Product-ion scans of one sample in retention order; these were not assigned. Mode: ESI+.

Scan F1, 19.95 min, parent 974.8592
Mz <- c(226.952, 294.941, 362.926, 430.914, 431.916, 702.860, 705.151, 775.487, 838.834, 872.831)
RelativeIntensity <- c(999, 185, 299, 387, 209, 200, 144, 146, 203, 126)

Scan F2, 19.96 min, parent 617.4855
Mz <- c(173.080, 214.149, 217.097, 226.951, 430.922, 469.926, 505.282, 548.445, 573.482, 615.534)
RelativeIntensity <- c(931, 636, 726, 829, 726, 806, 715, 999, 613, 693)

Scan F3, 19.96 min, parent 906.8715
Mz <- c(46.975, 158.962, 226.950, 265.161, 362.920, 430.909, 566.886, 634.873, 702.865, 770.841)
RelativeIntensity <- c(104, 165, 999, 118, 94, 127, 122, 311, 259, 169)

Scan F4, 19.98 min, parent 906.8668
Mz <- c(226.949, 227.952, 362.926, 430.913, 634.875, 702.863, 770.857, 771.869, 838.825, 872.822)
RelativeIntensity <- c(999, 164, 335, 606, 464, 308, 299, 206, 202, 155)

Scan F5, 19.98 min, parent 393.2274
Mz <- c(50.921, 209.137, 222.088, 226.954, 228.045, 264.080, 327.228, 354.091, 354.990, 362.007)
RelativeIntensity <- c(812, 999, 711, 711, 660, 711, 694, 694, 812, 779)

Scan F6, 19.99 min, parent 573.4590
Mz <- c(226.954, 301.194, 356.191, 366.904, 371.170, 422.893, 436.935, 532.965, 540.855, 571.339)
RelativeIntensity <- c(999, 491, 416, 450, 708, 475, 458, 391, 458, 433)

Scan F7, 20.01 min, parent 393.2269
Mz <- c(104.998, 158.962, 191.037, 204.962, 327.220, 329.232, 340.879)
RelativeIntensity <- c(678, 923, 999, 867, 961, 735, 716)

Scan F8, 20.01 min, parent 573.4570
Mz <- c(158.961, 172.046, 226.955, 300.003, 327.012, 371.164, 393.427, 447.898, 504.808, 571.825)
RelativeIntensity <- c(946, 478, 478, 489, 478, 999, 553, 510, 500, 521)

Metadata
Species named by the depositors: Microbial and fungal isolates from lichen
Instrument: maXis
Data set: Lichen isolates
